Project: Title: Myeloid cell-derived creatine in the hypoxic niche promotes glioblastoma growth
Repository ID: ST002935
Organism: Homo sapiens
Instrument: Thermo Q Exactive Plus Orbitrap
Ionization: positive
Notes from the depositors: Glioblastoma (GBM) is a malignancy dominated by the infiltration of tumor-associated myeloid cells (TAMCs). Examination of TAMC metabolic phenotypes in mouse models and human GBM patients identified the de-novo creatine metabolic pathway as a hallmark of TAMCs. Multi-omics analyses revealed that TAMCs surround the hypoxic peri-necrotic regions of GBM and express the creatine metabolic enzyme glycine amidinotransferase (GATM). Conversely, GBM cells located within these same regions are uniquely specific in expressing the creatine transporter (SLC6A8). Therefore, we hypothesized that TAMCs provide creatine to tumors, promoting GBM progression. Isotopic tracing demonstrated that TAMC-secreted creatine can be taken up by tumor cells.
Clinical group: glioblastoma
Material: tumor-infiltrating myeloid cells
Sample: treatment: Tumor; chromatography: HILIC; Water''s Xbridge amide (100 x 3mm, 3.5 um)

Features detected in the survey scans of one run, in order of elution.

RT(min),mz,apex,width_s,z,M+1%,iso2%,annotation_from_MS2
13.24,118.086,1.0e6,62,-,-,-,
13.27,83.060,7.2e6,34,-,-,-,
13.27,116.071,2.1e6,26,-,-,-,C5H10NO2+
13.31,122.081,4.7e5,38,-,-,-,
13.44,123.055,9.0e5,10,-,-,-,
13.44,95.060,5.3e5,22,-,-,-,
13.61,74.060,5.1e5,14,-,-,-,
13.64,83.060,5.8e6,12,-,-,-,
13.64,322.077,7.8e5,8,1,11,-,
13.74,142.026,4.9e6,38,1,2,1,
13.74,116.071,2.1e6,8,-,-,-,C5H10NO2+
13.78,95.060,5.0e5,26,-,-,-,
13.81,83.060,6.4e6,14,-,-,-,
13.84,64.016,1.4e6,128,-,-,-,
14.01,123.055,9.5e5,36,-,-,-,C6H7N2O+
14.08,79.990,1.6e6,66,-,-,-,
14.08,114.066,1.5e6,34,-,-,-,
14.11,81.045,2.0e6,10,-,-,-,
14.11,116.071,2.0e6,34,-,-,-,C5H10NO2+
14.21,83.060,6.1e6,16,-,-,-,
14.21,81.045,2.2e6,36,-,-,-,
14.21,90.055,1.9e6,12,-,-,-,
14.21,105.042,1.2e6,20,-,-,-,
14.21,123.055,1.1e6,12,-,-,-,C6H7N2O+
14.31,83.060,5.7e6,10,-,-,-,
14.31,74.060,5.2e5,26,-,-,-,
14.44,165.051,2.6e6,92,-,-,-,
14.44,116.071,1.8e6,8,-,-,-,C5H10NO2+
14.44,613.158,6.2e5,10,1,25,9,
14.51,81.045,2.0e6,14,-,-,-,
14.54,123.055,1.0e6,22,-,-,-,C6H6N2O [M+H]+
14.71,90.055,2.0e6,38,-,-,-,
14.71,116.071,2.0e6,16,-,-,-,
14.71,81.045,1.9e6,12,-,-,-,
14.74,136.062,8.4e5,102,-,-,-,C5H6N5+
14.81,83.060,6.1e6,38,-,-,-,
14.81,175.119,1.6e6,20,1,7,-,Arginine; C6H14N4O2 [M+H]+
14.81,74.060,5.1e5,24,-,-,-,
14.85,116.071,2.0e6,16,-,-,-,
14.85,81.045,1.9e6,14,-,-,-,
14.85,114.066,1.6e6,96,-,-,-,
14.88,83.060,6.1e6,16,-,-,-,
14.91,118.086,1.0e6,80,-,-,-,
14.91,95.060,4.7e5,62,-,-,-,
14.98,74.060,4.7e5,12,-,-,-,
15.11,147.113,1.4e6,20,1,6,-,
15.31,81.045,2.0e6,8,-,-,-,
15.31,122.081,5.0e5,106,-,-,-,
15.35,116.071,2.0e6,40,-,-,-,C5H10NO2+
15.35,90.055,2.0e6,38,-,-,-,
15.35,184.073,1.7e6,72,-,-,-,C5H15NO4P+
15.35,105.042,1.1e6,32,-,-,-,
15.35,118.086,1.0e6,26,-,-,-,
15.35,136.062,7.3e5,22,-,-,-,C5H6N5+
15.38,83.060,6.2e6,24,-,-,-,
15.41,81.045,2.0e6,24,-,-,-,
15.48,123.055,1.0e6,20,-,-,-,C6H6N2O [M+H]+
15.51,79.990,1.5e6,62,-,-,-,
15.51,74.060,5.3e5,38,-,-,-,
15.55,83.060,5.7e6,18,-,-,-,
15.61,136.062,7.4e5,198,-,-,-,C5H6N5+
15.65,123.055,9.0e5,10,-,-,-,C6H7N2O+
15.68,81.045,1.9e6,10,-,-,-,
15.75,105.042,9.1e5,12,-,-,-,
15.78,116.071,1.7e6,10,-,-,-,C5H10NO2+
15.85,81.045,1.9e6,16,-,-,-,
15.88,74.060,5.3e5,24,-,-,-,
15.95,105.042,8.4e5,24,-,-,-,
16.08,83.060,5.3e6,8,-,-,-,
16.18,123.055,9.8e5,18,-,-,-,
16.38,81.045,1.8e6,22,-,-,-,
16.38,105.042,8.5e5,22,-,-,-,
16.52,74.060,5.5e5,30,-,-,-,
16.55,90.055,2.1e6,34,-,-,-,
16.55,116.071,1.9e6,106,-,-,-,C5H10NO2+
16.55,123.055,9.9e5,20,-,-,-,C6H6N2O [M+H]+
16.62,83.060,5.5e6,34,-,-,-,
16.65,79.990,1.4e6,18,-,-,-,
16.65,74.060,5.2e5,14,-,-,-,
16.75,105.042,7.6e5,10,-,-,-,
16.88,74.060,5.0e5,8,-,-,-,
16.92,114.066,1.4e6,34,-,-,-,
16.92,123.055,9.8e5,18,-,-,-,C6H6N2O [M+H]+
17.05,83.060,5.7e6,12,-,-,-,
17.05,105.042,8.1e5,44,-,-,-,
17.08,90.055,2.1e6,26,-,-,-,
17.08,74.060,6.0e5,14,-,-,-,
17.08,60.045,4.9e5,100,-,-,-,
17.15,123.055,1.1e6,22,-,-,-,C6H6N2O [M+H]+
17.52,123.055,9.9e5,26,-,-,-,C6H7N2O+
17.59,83.060,5.4e6,10,-,-,-,
17.59,79.990,1.5e6,62,-,-,-,
17.59,114.066,1.5e6,74,-,-,-,
17.62,90.055,2.0e6,40,-,-,-,
17.62,74.060,5.4e5,18,-,-,-,
17.85,83.060,4.7e6,10,-,-,-,
17.89,123.055,9.5e5,34,-,-,-,C6H6N2O [M+H]+
17.99,64.016,9.6e5,32,-,-,-,
18.09,79.990,1.4e6,40,-,-,-,
18.26,81.045,1.7e6,12,-,-,-,
18.26,105.042,9.8e5,42,-,-,-,
18.42,123.055,8.9e5,12,-,-,-,
18.45,83.060,6.9e6,40,-,-,-,
18.45,81.045,1.8e6,38,-,-,-,
18.69,123.055,9.1e5,14,-,-,-,C6H7N2O+
18.72,79.990,1.6e6,24,-,-,-,
